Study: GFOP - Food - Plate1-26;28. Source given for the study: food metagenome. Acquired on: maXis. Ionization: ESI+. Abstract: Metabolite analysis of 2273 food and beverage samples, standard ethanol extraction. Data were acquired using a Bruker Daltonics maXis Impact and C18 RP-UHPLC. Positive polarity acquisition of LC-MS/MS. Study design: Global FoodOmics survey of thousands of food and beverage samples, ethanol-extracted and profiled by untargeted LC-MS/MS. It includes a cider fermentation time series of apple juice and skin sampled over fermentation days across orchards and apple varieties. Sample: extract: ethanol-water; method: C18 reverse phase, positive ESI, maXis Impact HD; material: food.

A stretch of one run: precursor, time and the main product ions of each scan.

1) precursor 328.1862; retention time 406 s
98.059 (41)
124.075 (74)
129.069 (32)
131.047 (122)
135.042 (999)
136.044 (86)
157.061 (35)
161.057 (95)
187.071 (54)
199.109 (50)
229.119 (131)
328.186 (252)

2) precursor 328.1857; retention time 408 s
98.057 (33)
103.053 (220)
104.057 (32)
124.073 (30)
131.047 (999)
132.051 (83)
135.042 (381)
136.044 (41)
152.104 (69)
161.057 (228)
167.129 (105)
187.073 (37)
227.102 (30)
229.121 (38)
328.186 (85)

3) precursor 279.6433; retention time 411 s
81.071 (51)
86.096 (146)
95.085 (79)
98.984 (49)
104.105 (372)
105.068 (77)
112.989 (188)
118.919 (75)
124.997 (187)
131.000 (241)
133.063 (242)
136.928 (185)
149.010 (191)
154.940 (226)
156.942 (46)
162.945 (114)
163.011 (69)
167.020 (62)
172.951 (190)
180.955 (252)
184.070 (999)
185.071 (42)
190.960 (133)
192.950 (47)
198.964 (234)
199.969 (76)
210.963 (50)
216.975 (181)
217.983 (58)
228.975 (183)
240.098 (88)
258.034 (45)

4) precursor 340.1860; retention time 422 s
84.081 (57)
103.053 (171)
112.074 (587)
113.077 (44)
131.047 (999)
132.050 (86)
138.089 (197)
150.089 (43)
151.096 (44)
161.057 (310)
164.104 (253)
178.120 (67)
179.128 (468)
180.130 (50)
340.185 (279)

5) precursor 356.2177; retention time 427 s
91.055 (69)
109.101 (40)
131.047 (35)
133.100 (146)
135.042 (999)
135.114 (393)
136.044 (96)
149.021 (57)
161.058 (43)
173.055 (79)
185.055 (76)
215.104 (47)
234.180 (105)
255.136 (272)
256.138 (54)
356.216 (87)

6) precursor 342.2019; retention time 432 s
86.097 (98)
98.095 (30)
107.084 (34)
112.075 (76)
113.079 (54)
131.047 (179)
135.041 (999)
136.046 (94)
137.056 (41)
138.089 (54)
149.059 (30)
157.063 (61)
159.043 (47)
161.060 (92)
171.115 (35)
187.072 (56)
189.090 (49)
199.108 (50)
220.169 (44)
229.119 (168)
342.201 (471)

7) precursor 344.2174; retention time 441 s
86.095 (33)
112.074 (108)
135.042 (999)
136.044 (110)
222.184 (64)
344.217 (335)

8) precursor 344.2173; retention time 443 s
86.095 (49)
112.074 (117)
135.042 (999)
136.045 (86)
154.120 (37)
222.183 (70)
344.217 (264)

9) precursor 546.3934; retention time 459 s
89.059 (234)
104.105 (324)
121.063 (195)
133.084 (334)
147.078 (177)
165.089 (338)
177.115 (274)
184.070 (759)
209.112 (133)
247.201 (976)
248.206 (260)
291.229 (501)
292.234 (170)
335.247 (125)
341.298 (188)
487.273 (999)
488.272 (231)

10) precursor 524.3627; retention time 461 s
104.105 (171)
124.998 (86)
184.070 (999)
185.075 (115)
258.107 (56)
341.304 (43)
506.354 (46)
521.335 (64)
522.346 (81)
522.589 (131)

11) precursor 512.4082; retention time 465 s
89.059 (375)
133.085 (999)
134.087 (82)
177.108 (249)
195.119 (40)
221.135 (42)
239.147 (76)
327.197 (611)
328.202 (106)

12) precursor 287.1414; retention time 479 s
112.076 (48)
115.053 (170)
116.056 (38)
135.041 (471)
136.047 (48)
138.090 (42)
143.047 (329)
144.050 (39)
151.095 (55)
159.043 (140)
171.041 (340)
172.045 (74)
173.058 (152)
185.092 (37)
201.051 (999)
202.056 (155)
287.143 (68)

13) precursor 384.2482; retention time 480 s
103.052 (32)
117.067 (30)
123.043 (56)
131.047 (177)
135.042 (999)
136.044 (90)
149.056 (107)
161.057 (112)
175.070 (45)
184.070 (61)
187.069 (40)
283.164 (31)
311.162 (38)
384.247 (234)

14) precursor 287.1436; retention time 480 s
115.050 (123)
135.043 (334)
136.044 (46)
143.048 (256)
159.041 (109)
171.043 (273)
173.057 (161)
201.051 (999)
202.057 (217)
203.065 (56)

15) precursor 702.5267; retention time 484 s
89.059 (465)
131.069 (88)
133.084 (999)
134.087 (181)
177.108 (757)
221.134 (154)
327.196 (83)
459.273 (94)
503.300 (659)
504.295 (144)
702.522 (246)

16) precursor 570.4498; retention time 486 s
89.059 (356)
131.071 (30)
133.084 (999)
134.089 (55)
177.078 (48)
177.109 (437)
178.112 (43)
221.137 (60)
283.172 (42)
284.331 (32)
327.200 (105)
371.222 (597)
372.223 (103)

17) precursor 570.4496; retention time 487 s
89.059 (447)
133.084 (999)
134.086 (65)
177.109 (429)
221.136 (38)
239.144 (31)
283.176 (43)
284.329 (31)
327.194 (45)
371.222 (503)
372.225 (66)
570.452 (52)

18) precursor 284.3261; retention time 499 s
112.070 (51)
115.053 (171)
135.040 (359)
143.045 (205)
144.051 (55)
171.042 (216)
173.056 (187)
201.051 (999)
202.054 (66)
282.272 (42)
284.326 (180)

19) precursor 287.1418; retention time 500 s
112.070 (56)
115.052 (212)
135.041 (463)
136.045 (53)
143.046 (253)
144.049 (58)
151.100 (63)
159.040 (46)
171.039 (218)
173.059 (95)
201.051 (999)
202.056 (145)

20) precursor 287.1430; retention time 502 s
115.051 (173)
135.042 (311)
143.046 (270)
144.051 (42)
151.095 (73)
159.043 (95)
171.041 (137)
172.047 (49)
173.052 (65)
201.051 (999)
202.053 (56)
287.140 (57)

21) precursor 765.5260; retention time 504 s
184.070 (983)
185.072 (100)
577.498 (55)
762.642 (70)
765.522 (999)

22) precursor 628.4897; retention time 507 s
89.059 (336)
133.083 (999)
134.088 (166)
175.096 (52)
177.109 (497)
221.131 (72)
371.222 (77)
415.249 (696)
416.252 (86)
628.488 (150)

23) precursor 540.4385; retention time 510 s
89.060 (471)
133.083 (999)
134.089 (114)
177.109 (264)
283.165 (116)
327.195 (646)
328.199 (118)

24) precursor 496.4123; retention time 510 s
89.059 (755)
133.084 (999)
177.110 (322)
184.068 (213)
195.117 (162)
239.145 (173)
283.171 (591)

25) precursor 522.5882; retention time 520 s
184.071 (145)
522.592 (999)

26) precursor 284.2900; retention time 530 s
115.052 (221)
135.041 (373)
143.044 (195)
151.099 (45)
159.042 (46)
171.041 (260)
173.054 (80)
201.051 (999)
202.057 (77)
284.290 (72)

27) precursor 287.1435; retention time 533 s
115.050 (221)
135.042 (438)
143.046 (365)
151.099 (95)
159.039 (88)
171.041 (232)
173.056 (94)
201.051 (999)
202.053 (70)
203.054 (77)

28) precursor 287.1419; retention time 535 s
115.051 (190)
135.041 (463)
136.046 (58)
143.047 (280)
159.044 (58)
171.040 (284)
173.058 (88)
201.050 (999)
202.053 (105)

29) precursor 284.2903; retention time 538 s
112.076 (49)
115.052 (260)
135.040 (347)
143.046 (140)
151.094 (63)
171.039 (241)
172.046 (49)
173.055 (57)
201.050 (999)
202.053 (70)
284.291 (341)

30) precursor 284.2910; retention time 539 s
115.051 (249)
135.041 (415)
143.046 (295)
151.097 (71)
159.040 (82)
171.042 (209)
173.057 (117)
201.051 (999)
202.057 (72)
284.290 (212)

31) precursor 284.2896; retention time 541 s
86.060 (6)
88.075 (53)
95.083 (6)
97.062 (7)
102.089 (45)
115.053 (26)
116.104 (28)
117.067 (8)
130.118 (17)
135.042 (50)
143.045 (35)
144.135 (20)
149.129 (7)
151.101 (7)
158.151 (9)
159.040 (8)
171.040 (33)
172.163 (8)
173.058 (10)
186.183 (6)
200.193 (5)
201.050 (136)
202.053 (16)
284.289 (999)

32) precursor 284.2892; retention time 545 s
115.051 (193)
135.041 (379)
143.046 (229)
151.098 (75)
171.042 (245)
173.064 (79)
174.059 (45)
201.050 (999)
202.052 (79)
284.289 (176)

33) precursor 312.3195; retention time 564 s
88.074 (146)
131.047 (42)
169.060 (48)
312.320 (999)

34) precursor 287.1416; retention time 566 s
112.074 (41)
115.053 (131)
135.041 (449)
143.046 (200)
144.052 (50)
159.040 (47)
171.040 (245)
172.042 (38)
173.055 (56)
201.050 (999)
202.056 (149)
210.884 (53)
287.142 (60)

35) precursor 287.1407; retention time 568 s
115.053 (228)
135.040 (488)
136.044 (43)
143.047 (204)
144.050 (78)
151.091 (54)
159.038 (62)
171.040 (217)
173.056 (102)
201.051 (999)
202.054 (165)
287.144 (48)

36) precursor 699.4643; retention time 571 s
184.070 (153)
186.122 (60)
699.466 (999)

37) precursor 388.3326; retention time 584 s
124.996 (43)
149.021 (199)
184.069 (999)
185.075 (53)
236.231 (206)
237.242 (60)
264.265 (66)

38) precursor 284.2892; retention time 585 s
112.074 (62)
115.052 (76)
116.055 (41)
135.041 (299)
143.044 (210)
144.048 (46)
151.096 (42)
155.058 (48)
159.039 (54)
171.042 (246)
172.043 (44)
173.056 (99)
201.051 (999)
202.055 (121)
210.884 (35)
215.885 (38)
228.890 (78)
233.895 (51)
284.291 (164)

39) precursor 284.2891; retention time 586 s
83.085 (43)
98.098 (64)
112.072 (43)
115.051 (193)
135.042 (326)
136.043 (53)
143.047 (206)
155.049 (37)
159.042 (61)
171.042 (207)
173.056 (61)
201.049 (999)
202.054 (74)
228.888 (66)
266.278 (99)
284.289 (844)

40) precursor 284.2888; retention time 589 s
115.051 (260)
116.972 (58)
133.975 (42)
135.042 (442)
143.046 (392)
159.042 (105)
171.041 (305)
173.055 (93)
201.050 (999)
202.054 (78)
210.880 (42)
228.888 (52)
238.875 (58)
284.290 (244)
